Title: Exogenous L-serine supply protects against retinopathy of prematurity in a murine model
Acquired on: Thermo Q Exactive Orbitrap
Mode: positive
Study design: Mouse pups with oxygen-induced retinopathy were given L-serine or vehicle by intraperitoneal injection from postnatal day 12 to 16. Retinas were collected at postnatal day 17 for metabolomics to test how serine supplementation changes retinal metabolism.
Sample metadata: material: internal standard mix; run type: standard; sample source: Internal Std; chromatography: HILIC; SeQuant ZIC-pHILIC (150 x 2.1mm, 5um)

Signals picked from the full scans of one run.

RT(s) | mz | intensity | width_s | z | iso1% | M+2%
915 | 298.021 | 6.2e3 | 30 | - | - | -
915 | 180.044 | 6.0e3 | 58 | - | - | -
917 | 323.001 | 1.3e4 | 157 | - | - | -
917 | 172.042 | 1.1e4 | 213 | - | - | -
917 | 89.071 | 9.0e3 | 407 | - | - | -
918 | 261.904 | 1.9e4 | 18 | 1 | 26 | -
918 | 146.165 | 1.4e4 | 157 | - | - | -
918 | 283.885 | 1.2e4 | 17 | - | - | -
918 | 239.922 | 6.4e3 | 13 | - | - | -
919 | 256.948 | 3.7e4 | 17 | - | - | -
919 | 225.098 | 2.1e4 | 456 | - | - | -
919 | 359.025 | 1.3e4 | 132 | - | - | -
919 | 136.087 | 6.6e3 | 25 | - | - | -
919 | 138.091 | 6.2e3 | 18 | - | - | -
919 | 286.041 | 6.0e3 | 113 | - | - | -
921 | 290.145 | 6.0e3 | 13 | - | - | -
923 | 190.050 | 2.3e4 | 185 | - | - | -
925 | 262.139 | 8.2e3 | 10 | - | - | -
925 | 118.123 | 7.9e3 | 55 | - | - | -
925 | 162.929 | 6.8e3 | 146 | - | - | -
925 | 84.430 | 6.1e3 | 12 | - | - | -
926 | 105.954 | 3.8e4 | 52 | - | - | -
926 | 73.065 | 9.2e3 | 35 | - | - | -
926 | 156.102 | 6.6e3 | 25 | - | - | -
926 | 142.051 | 6.1e3 | 12 | - | - | -
926 | 241.005 | 6.0e3 | 22 | - | - | -
926 | 371.162 | 5.9e3 | 8 | - | - | -
929 | 144.951 | 2.0e4 | 17 | - | - | -
929 | 146.948 | 8.1e3 | 12 | - | - | -
929 | 177.057 | 6.0e3 | 47 | - | - | -
932 | 132.047 | 7.9e3 | 26 | - | - | -
932 | 706.083 | 6.7e3 | 18 | - | - | -
933 | 78.053 | 9.8e3 | 19 | - | - | -
933 | 229.191 | 6.0e3 | 30 | - | - | -
935 | 145.013 | 2.3e4 | 18 | - | - | -
935 | 304.161 | 1.2e4 | 11 | - | - | -
936 | 159.112 | 6.4e3 | 91 | - | - | -
937 | 84.428 | 6.9e3 | 107 | - | - | -
939 | 138.091 | 6.2e3 | 21 | - | - | -
940 | 160.180 | 1.7e4 | 178 | - | - | -
940 | 294.972 | 8.2e3 | 125 | - | - | -
940 | 153.091 | 5.9e3 | 107 | - | - | -
941 | 146.948 | 1.1e4 | 136 | - | - | -
941 | 299.019 | 8.5e3 | 140 | - | - | -
943 | 73.085 | 1.1e4 | 163 | - | - | -
943 | 243.206 | 7.6e3 | 158 | - | - | -
943 | 114.111 | 6.1e3 | 26 | - | - | -
943 | 134.117 | 6.1e3 | 28 | - | - | -
944 | 304.066 | 4.9e4 | 8 | - | - | -
944 | 367.134 | 3.9e4 | 8 | - | - | -
944 | 366.040 | 3.9e4 | 8 | 1 | 15 | -
944 | 276.071 | 2.2e4 | 8 | - | - | -
944 | 194.044 | 1.9e4 | 8 | - | - | -
944 | 212.055 | 1.4e4 | 8 | - | - | -
944 | 258.060 | 1.3e4 | 8 | - | - | -
944 | 388.022 | 1.1e4 | 10 | - | - | -
944 | 401.049 | 6.7e3 | 7 | - | - | -
944 | 166.050 | 6.4e3 | 15 | - | - | -
946 | 254.975 | 4.2e4 | 171 | - | - | -
946 | 286.055 | 1.1e4 | 8 | - | - | -
946 | 422.035 | 9.0e3 | 7 | - | - | -
947 | 112.095 | 6.2e3 | 77 | - | - | -
951 | 710.077 | 1.2e4 | 30 | - | - | -
951 | 285.147 | 1.2e4 | 157 | - | - | -
951 | 264.037 | 1.1e4 | 59 | - | - | -
951 | 710.220 | 9.6e3 | 19 | - | - | -
951 | 187.144 | 6.9e3 | 33 | - | - | -
951 | 276.107 | 6.0e3 | 52 | - | - | -
952 | 709.933 | 1.2e4 | 18 | - | - | -
952 | 709.790 | 1.1e4 | 15 | - | - | -
952 | 184.060 | 7.7e3 | 87 | - | - | -
952 | 264.041 | 6.2e3 | 133 | - | - | -
952 | 164.995 | 5.9e3 | 7 | - | - | -
955 | 72.045 | 6.8e3 | 107 | - | - | -
955 | 94.066 | 6.8e3 | 86 | - | - | -
957 | 140.959 | 9.5e3 | 114 | - | - | -
957 | 167.025 | 6.5e3 | 19 | - | - | -
957 | 74.109 | 6.3e3 | 12 | - | - | -
958 | 231.047 | 1.6e4 | 95 | - | - | -
958 | 277.982 | 6.5e3 | 47 | - | - | -
959 | 144.950 | 2.4e4 | 19 | - | - | -
959 | 365.048 | 1.7e4 | 172 | - | - | -
959 | 257.954 | 1.3e4 | 197 | - | - | -
959 | 137.984 | 9.5e3 | 163 | - | - | -
959 | 122.006 | 7.7e3 | 143 | - | - | -
959 | 78.337 | 6.4e3 | 63 | - | - | -
961 | 146.948 | 1.0e4 | 17 | - | - | -
962 | 710.363 | 7.7e3 | 12 | - | - | -
962 | 241.005 | 6.1e3 | 32 | - | - | -
966 | 206.024 | 1.1e4 | 190 | - | - | -
966 | 357.146 | 7.1e3 | 49 | - | - | -
966 | 200.183 | 6.5e3 | 70 | - | - | -
968 | 145.014 | 2.2e4 | 38 | - | - | -
968 | 196.954 | 8.8e3 | 133 | - | - | -
968 | 709.789 | 8.5e3 | 10 | - | - | -
968 | 318.938 | 6.4e3 | 59 | - | - | -
969 | 349.074 | 4.9e4 | 164 | - | - | -
969 | 316.978 | 3.4e4 | 158 | 1 | 14 | -
969 | 120.095 | 1.3e4 | 26 | - | - | -
969 | 78.338 | 7.7e3 | 19 | - | - | -
969 | 142.938 | 6.6e3 | 14 | - | - | -
969 | 126.128 | 6.4e3 | 161 | - | - | -
969 | 100.040 | 5.9e3 | 17 | - | - | -
970 | 75.076 | 3.4e4 | 25 | - | - | -
970 | 112.087 | 2.2e4 | 30 | - | - | -
970 | 293.063 | 6.8e3 | 135 | - | - | -
972 | 70.066 | 4.6e4 | 43 | - | - | -
972 | 391.960 | 1.1e4 | 109 | - | - | -
973 | 245.024 | 3.7e4 | 144 | - | - | -
973 | 282.047 | 2.2e4 | 132 | - | - | -
973 | 163.075 | 6.6e3 | 38 | - | - | -
974 | 235.060 | 4.0e4 | 172 | - | - | -
974 | 112.040 | 6.2e3 | 54 | - | - | -
976 | 202.921 | 5.9e3 | 55 | - | - | -
977 | 105.954 | 3.4e4 | 21 | - | - | -
979 | 144.927 | 2.7e4 | 150 | - | - | -
979 | 396.915 | 1.5e4 | 49 | - | - | -
979 | 105.103 | 1.3e4 | 138 | - | - | -
979 | 282.051 | 1.2e4 | 74 | - | - | -
979 | 92.071 | 6.4e3 | 70 | - | - | -
979 | 259.950 | 6.0e3 | 11 | - | - | -
980 | 164.995 | 6.0e3 | 14 | - | - | -
981 | 278.994 | 1.0e4 | 65 | - | - | -
981 | 264.954 | 6.3e3 | 22 | - | - | -
983 | 230.053 | 3.4e4 | 144 | - | - | -
983 | 220.990 | 1.4e4 | 178 | - | - | -
983 | 160.144 | 7.1e3 | 27 | - | - | -
983 | 213.073 | 7.0e3 | 73 | - | - | -
983 | 200.058 | 6.4e3 | 19 | - | - | -
984 | 277.089 | 2.4e4 | 168 | - | - | -
984 | 278.902 | 2.1e4 | 104 | - | - | -
984 | 208.990 | 8.3e3 | 98 | - | - | -
984 | 294.876 | 7.5e3 | 81 | - | - | -
984 | 265.034 | 6.9e3 | 143 | - | - | -
984 | 416.373 | 6.0e3 | 59 | - | - | -
984 | 138.091 | 5.9e3 | 148 | - | - | -
984 | 303.031 | 5.9e3 | 49 | - | - | -
985 | 144.950 | 2.2e4 | 11 | - | - | -
985 | 283.044 | 1.7e4 | 98 | - | - | -
985 | 96.958 | 1.4e4 | 150 | - | - | -
985 | 332.952 | 1.3e4 | 98 | - | - | -
985 | 288.275 | 1.1e4 | 133 | - | - | -
985 | 212.094 | 1.0e4 | 200 | - | - | -
985 | 264.085 | 8.1e3 | 63 | - | - | -
985 | 274.893 | 6.1e3 | 29 | - | - | -
985 | 150.055 | 6.0e3 | 11 | - | - | -
987 | 230.049 | 2.1e4 | 142 | - | - | -
987 | 274.931 | 1.2e4 | 139 | - | - | -
987 | 253.945 | 1.1e4 | 100 | - | - | -
987 | 352.908 | 8.7e3 | 124 | - | - | -
987 | 160.901 | 6.4e3 | 117 | - | - | -
988 | 122.008 | 8.9e3 | 144 | - | - | -
988 | 226.129 | 8.4e3 | 216 | - | - | -
988 | 231.065 | 8.0e3 | 145 | - | - | -
988 | 300.884 | 6.4e3 | 43 | - | - | -
989 | 341.014 | 7.1e3 | 91 | - | - | -
989 | 316.284 | 6.9e3 | 187 | - | - | -
991 | 145.013 | 2.3e4 | 19 | - | - | -
991 | 248.111 | 9.4e3 | 89 | - | - | -
991 | 161.024 | 8.2e3 | 33 | - | - | -
992 | 175.119 | 4.0e4 | 193 | - | - | -
992 | 307.027 | 3.6e4 | 167 | - | - | -
992 | 218.936 | 1.4e4 | 164 | - | - | -
992 | 275.927 | 9.4e3 | 52 | - | - | -
992 | 97.065 | 7.2e3 | 262 | - | - | -
994 | 89.108 | 3.9e4 | 185 | - | - | -
994 | 279.011 | 2.0e4 | 151 | - | - | -
994 | 242.972 | 2.0e4 | 55 | - | - | -
994 | 187.144 | 7.2e3 | 33 | - | - | -
994 | 299.964 | 6.4e3 | 58 | - | - | -
994 | 139.988 | 6.1e3 | 7 | - | - | -
995 | 105.954 | 3.5e4 | 100 | - | - | -
995 | 101.060 | 6.7e3 | 156 | - | - | -
996 | 240.000 | 3.0e4 | 160 | - | - | -
996 | 81.070 | 7.5e3 | 93 | - | - | -
998 | 132.047 | 9.8e3 | 45 | - | - | -
998 | 228.145 | 6.9e3 | 15 | - | - | -
998 | 113.054 | 6.1e3 | 37 | - | - | -
999 | 124.112 | 6.3e3 | 23 | - | - | -
1001 | 210.097 | 1.3e4 | 8 | - | - | -
1001 | 125.076 | 7.4e3 | 34 | - | - | -
1002 | 142.051 | 6.2e3 | 15 | - | - | -
1003 | 344.928 | 1.3e4 | 20 | - | - | -
1005 | 279.914 | 4.3e4 | 20 | - | - | -
1005 | 502.786 | 3.1e4 | 17 | - | - | -
1005 | 190.126 | 9.5e3 | 53 | - | - | -
1005 | 195.087 | 7.7e3 | 93 | - | - | -
1005 | 293.116 | 6.6e3 | 15 | - | - | -
1005 | 445.983 | 6.5e3 | 11 | - | - | -
1005 | 574.824 | 6.5e3 | 7 | - | - | -
1005 | 161.062 | 6.3e3 | 41 | - | - | -
1005 | 184.180 | 6.2e3 | 72 | - | - | -
1006 | 524.768 | 4.3e4 | 19 | - | - | -
1006 | 754.756 | 2.2e4 | 8 | - | - | -
1006 | 776.738 | 1.6e4 | 9 | - | - | -
1006 | 437.923 | 1.3e4 | 20 | - | - | -
1006 | 258.929 | 1.1e4 | 13 | - | - | -
1006 | 759.711 | 9.2e3 | 8 | - | - | -
1006 | 535.777 | 8.5e3 | 13 | - | - | -
1006 | 262.050 | 6.7e3 | 20 | - | - | -
1006 | 273.060 | 5.9e3 | 22 | - | - | -
1007 | 102.128 | 5.1e4 | 123 | - | - | -
1007 | 360.905 | 3.2e4 | 20 | - | - | -
1007 | 285.963 | 1.9e4 | 20 | - | - | -
1007 | 540.743 | 1.4e4 | 15 | - | - | -
1007 | 356.839 | 1.2e4 | 23 | - | - | -
1007 | 296.045 | 1.2e4 | 127 | - | - | -
1007 | 535.788 | 8.6e3 | 11 | - | - | -
1007 | 781.693 | 8.0e3 | 13 | - | - | -
1007 | 292.120 | 6.9e3 | 50 | - | - | -
1007 | 260.964 | 6.0e3 | 13 | - | - | -
1009 | 340.865 | 5.1e4 | 27 | - | - | -
1009 | 319.879 | 2.5e4 | 22 | - | - | -
1009 | 258.006 | 1.8e4 | 12 | - | - | -
1009 | 359.946 | 1.7e4 | 20 | - | - | -
1009 | 546.750 | 1.5e4 | 22 | - | - | -
1009 | 354.139 | 9.9e3 | 23 | - | - | -
1009 | 382.887 | 9.3e3 | 17 | - | - | -
1009 | 364.901 | 9.0e3 | 23 | - | - | -
1009 | 347.144 | 8.1e3 | 48 | - | - | -
1009 | 378.821 | 6.7e3 | 27 | - | - | -
1009 | 177.057 | 6.6e3 | 34 | - | - | -
1009 | 134.117 | 6.6e3 | 29 | - | - | -
1009 | 73.065 | 6.4e3 | 27 | - | - | -
1009 | 303.118 | 6.1e3 | 23 | - | - | -
1009 | 165.059 | 6.0e3 | 48 | - | - | -
1009 | 206.102 | 5.9e3 | 27 | - | - | -
1009 | 302.841 | 5.9e3 | 21 | - | - | -
1010 | 307.945 | 1.8e4 | 24 | - | - | -
1010 | 325.896 | 1.5e4 | 37 | - | - | -
1010 | 264.892 | 1.3e4 | 23 | - | - | -
1010 | 224.988 | 7.7e3 | 34 | - | - | -
1010 | 276.107 | 7.5e3 | 53 | - | - | -
1010 | 118.032 | 7.4e3 | 129 | - | - | -
1010 | 240.071 | 7.4e3 | 111 | - | - | -
1010 | 280.859 | 7.3e3 | 13 | - | - | -
1010 | 316.817 | 7.0e3 | 16 | - | - | -
1010 | 258.110 | 6.4e3 | 37 | - | - | -
1010 | 562.725 | 6.4e3 | 21 | - | - | -
1010 | 78.338 | 6.0e3 | 24 | - | - | -
1011 | 341.861 | 1.1e4 | 20 | - | - | -
1011 | 112.039 | 6.1e3 | 54 | - | - | -
1013 | 198.988 | 2.8e4 | 333 | - | - | -
1013 | 322.825 | 2.0e4 | 45 | - | - | -
1013 | 257.954 | 1.7e4 | 70 | - | - | -
1013 | 130.050 | 1.6e4 | 39 | - | - | -
1013 | 174.160 | 1.4e4 | 106 | - | - | -
1013 | 200.008 | 1.1e4 | 67 | - | - | -
1013 | 167.106 | 1.0e4 | 177 | - | - | -
1013 | 325.883 | 9.5e3 | 38 | - | - | -
1013 | 442.878 | 8.6e3 | 11 | - | - | -
1013 | 204.014 | 8.6e3 | 75 | - | - | -
1013 | 84.426 | 7.1e3 | 61 | - | - | -
1013 | 283.011 | 5.9e3 | 27 | - | - | -
1014 | 199.985 | 1.8e4 | 142 | - | - | -
1014 | 179.977 | 9.1e3 | 109 | - | - | -
1014 | 337.890 | 8.3e3 | 27 | - | - | -
1014 | 201.005 | 6.5e3 | 60 | - | - | -
1014 | 252.997 | 5.9e3 | 107 | - | - | -
1015 | 362.847 | 1.8e4 | 34 | - | - | -
1015 | 303.901 | 1.6e4 | 23 | - | - | -
1015 | 156.961 | 1.3e4 | 203 | - | - | -
1015 | 120.066 | 8.9e3 | 67 | - | - | -
1015 | 156.102 | 7.2e3 | 127 | - | - | -
1015 | 110.060 | 6.9e3 | 41 | - | - | -
1017 | 306.851 | 3.6e4 | 52 | - | - | -
1017 | 148.060 | 3.3e4 | 38 | - | - | -
1017 | 372.150 | 2.0e4 | 43 | - | - | -
1017 | 224.044 | 1.7e4 | 75 | - | - | -
1017 | 225.041 | 1.2e4 | 118 | - | - | -
1017 | 258.975 | 9.1e3 | 26 | - | - | -
1017 | 115.075 | 7.0e3 | 411 | - | - | -
1017 | 212.164 | 6.3e3 | 41 | - | - | -
1018 | 304.124 | 3.4e4 | 35 | - | - | -
1018 | 286.113 | 1.8e4 | 34 | - | - | -
1018 | 120.081 | 1.2e4 | 60 | - | - | -
1018 | 252.126 | 1.1e4 | 295 | - | - | -
1018 | 224.048 | 1.0e4 | 273 | - | - | -
1018 | 169.133 | 6.7e3 | 141 | - | - | -
1019 | 132.047 | 8.1e3 | 265 | - | - | -
1019 | 213.159 | 7.1e3 | 37 | - | - | -
1019 | 98.060 | 6.0e3 | 65 | - | - | -
1022 | 244.092 | 6.8e3 | 45 | - | - | -
1022 | 215.016 | 6.7e3 | 37 | - | - | -
1022 | 147.076 | 6.5e3 | 33 | - | - | -
1023 | 145.014 | 2.2e4 | 8 | - | - | -
1023 | 88.022 | 6.2e3 | 67 | - | - | -
1023 | 198.991 | 6.1e3 | 16 | - | - | -
1025 | 242.641 | 1.5e4 | 18 | - | - | -
1025 | 204.043 | 8.9e3 | 74 | - | - | -
1025 | 74.109 | 7.7e3 | 16 | - | - | -
1025 | 293.116 | 5.9e3 | 32 | - | - | -
1026 | 144.950 | 2.4e4 | 26 | - | - | -
1026 | 111.081 | 6.1e3 | 131 | - | - | -
1027 | 74.085 | 1.0e4 | 59 | - | - | -
1027 | 78.337 | 6.6e3 | 133 | - | - | -
1027 | 173.081 | 6.3e3 | 86 | - | - | -
1029 | 100.040 | 7.2e3 | 38 | - | - | -
1029 | 183.101 | 6.5e3 | 12 | - | - | -
1030 | 297.147 | 2.0e4 | 675 | - | - | -
1030 | 203.139 | 6.9e3 | 166 | - | - | -
1030 | 142.051 | 6.8e3 | 18 | - | - | -
1030 | 227.113 | 6.0e3 | 26 | - | - | -
1032 | 117.102 | 2.3e4 | 196 | - | - | -
1032 | 341.870 | 1.6e4 | 11 | - | - | -
1032 | 226.130 | 6.5e3 | 19 | - | - | -
1033 | 336.914 | 3.6e4 | 12 | - | - | -
1033 | 319.888 | 1.6e4 | 14 | - | - | -
1033 | 240.990 | 9.4e3 | 203 | - | - | -
1033 | 134.117 | 6.4e3 | 21 | - | - | -
1033 | 172.169 | 6.3e3 | 22 | - | - | -
1033 | 363.852 | 6.1e3 | 10 | - | - | -
1034 | 264.040 | 7.3e3 | 33 | - | - | -
1040 | 244.190 | 7.5e3 | 463 | - | - | -
1040 | 161.096 | 6.6e3 | 30 | - | - | -
1044 | 145.014 | 2.1e4 | 8 | - | - | -
1044 | 331.063 | 7.3e3 | 27 | - | - | -
1044 | 175.972 | 6.7e3 | 218 | - | - | -
1044 | 185.117 | 5.9e3 | 53 | - | - | -
1045 | 203.006 | 8.2e3 | 195 | - | - | -
1045 | 241.005 | 6.9e3 | 25 | - | - | -
1045 | 218.149 | 6.5e3 | 38 | - | - | -
1045 | 78.338 | 6.4e3 | 25 | - | - | -
1047 | 156.149 | 7.4e3 | 202 | - | - | -
1048 | 145.013 | 2.3e4 | 48 | - | - | -
1048 | 74.108 | 1.1e4 | 109 | - | - | -
1049 | 218.984 | 1.0e4 | 136 | - | - | -
1049 | 147.012 | 1.0e4 | 89 | - | - | -
1051 | 142.051 | 6.7e3 | 18 | - | - | -
1052 | 247.108 | 4.8e4 | 113 | 1 | 10 | -
1054 | 200.183 | 7.5e3 | 130 | - | - | -
1055 | 163.075 | 7.2e3 | 82 | - | - | -
1058 | 368.882 | 6.9e3 | 74 | - | - | -
1059 | 198.943 | 1.7e4 | 215 | - | - | -
1059 | 156.138 | 1.1e4 | 164 | - | - | -
1059 | 150.112 | 6.3e3 | 27 | - | - | -
1059 | 180.044 | 6.0e3 | 21 | - | - | -
1059 | 72.045 | 5.9e3 | 59 | - | - | -
1060 | 164.128 | 3.1e4 | 19 | - | - | -
1063 | 74.072 | 2.9e4 | 29 | - | - | -
1063 | 276.920 | 1.8e4 | 185 | - | - | -
1063 | 134.117 | 7.7e3 | 38 | - | - | -
1064 | 220.990 | 1.7e4 | 217 | - | - | -
1064 | 212.164 | 6.7e3 | 41 | - | - | -
1064 | 227.113 | 6.0e3 | 47 | - | - | -
1064 | 213.073 | 5.9e3 | 37 | - | - | -
1066 | 123.055 | 3.1e4 | 30 | - | - | -
1066 | 225.094 | 1.4e4 | 123 | - | - | -
1066 | 396.915 | 1.1e4 | 178 | - | - | -
1066 | 122.008 | 8.9e3 | 70 | - | - | -
1067 | 255.097 | 1.8e4 | 18 | - | - | -
1067 | 258.946 | 6.4e3 | 22 | - | - | -
1069 | 220.925 | 3.5e4 | 261 | - | - | -
1069 | 97.040 | 7.4e3 | 181 | - | - | -
1070 | 416.373 | 7.3e3 | 47 | - | - | -
1071 | 210.097 | 6.2e3 | 27 | - | - | -
1071 | 190.126 | 6.0e3 | 29 | - | - | -
1073 | 365.105 | 1.0e4 | 199 | - | - | -
1073 | 391.960 | 9.9e3 | 104 | - | - | -
1073 | 276.107 | 7.2e3 | 172 | - | - | -
1074 | 235.060 | 4.0e4 | 261 | - | - | -
1074 | 110.060 | 7.4e3 | 41 | - | - | -
1074 | 218.149 | 6.3e3 | 8 | - | - | -
1074 | 187.144 | 5.9e3 | 58 | - | - | -
1077 | 192.159 | 6.6e3 | 142 | - | - | -
1077 | 341.014 | 6.3e3 | 183 | - | - | -
1081 | 298.902 | 1.4e4 | 207 | - | - | -
1081 | 300.884 | 6.5e3 | 45 | - | - | -
1081 | 98.060 | 6.4e3 | 104 | - | - | -
1082 | 144.047 | 6.8e3 | 29 | - | - | -
1085 | 144.950 | 2.3e4 | 24 | - | - | -
1085 | 104.088 | 1.4e4 | 22 | - | - | -
1085 | 173.081 | 6.5e3 | 30 | - | - | -
1085 | 104.037 | 5.9e3 | 39 | - | - | -
1088 | 142.051 | 7.2e3 | 30 | - | - | -
1088 | 353.935 | 6.1e3 | 58 | - | - | -
1091 | 145.014 | 2.2e4 | 10 | - | - | -
1091 | 265.111 | 1.8e4 | 44 | - | - | -
1091 | 122.071 | 1.6e4 | 67 | - | - | -
1091 | 112.076 | 6.4e3 | 74 | - | - | -
1091 | 161.096 | 6.1e3 | 54 | - | - | -
1091 | 258.946 | 5.9e3 | 39 | - | - | -
1092 | 104.126 | 1.4e4 | 14 | - | - | -
1092 | 74.108 | 1.0e4 | 80 | - | - | -
1093 | 190.050 | 1.6e4 | 261 | - | - | -
1095 | 264.040 | 7.8e3 | 140 | - | - | -
1096 | 212.094 | 1.2e4 | 242 | - | - | -
1096 | 87.045 | 8.3e3 | 179 | - | - | -
1096 | 78.985 | 7.6e3 | 137 | - | - | -
1098 | 145.108 | 1.3e4 | 17 | - | - | -
1098 | 200.073 | 6.5e3 | 15 | - | - | -
1099 | 316.978 | 3.6e4 | 210 | 1 | 14 | -
1099 | 118.032 | 6.6e3 | 37 | - | - | -
1099 | 212.164 | 6.5e3 | 33 | - | - | -
1099 | 293.116 | 6.4e3 | 82 | - | - | -
1100 | 243.206 | 6.5e3 | 89 | - | - | -
1100 | 416.373 | 6.2e3 | 39 | - | - | -
1102 | 349.074 | 4.4e4 | 260 | - | - | -
1102 | 307.027 | 3.4e4 | 256 | - | - | -
1102 | 283.044 | 1.6e4 | 218 | - | - | -
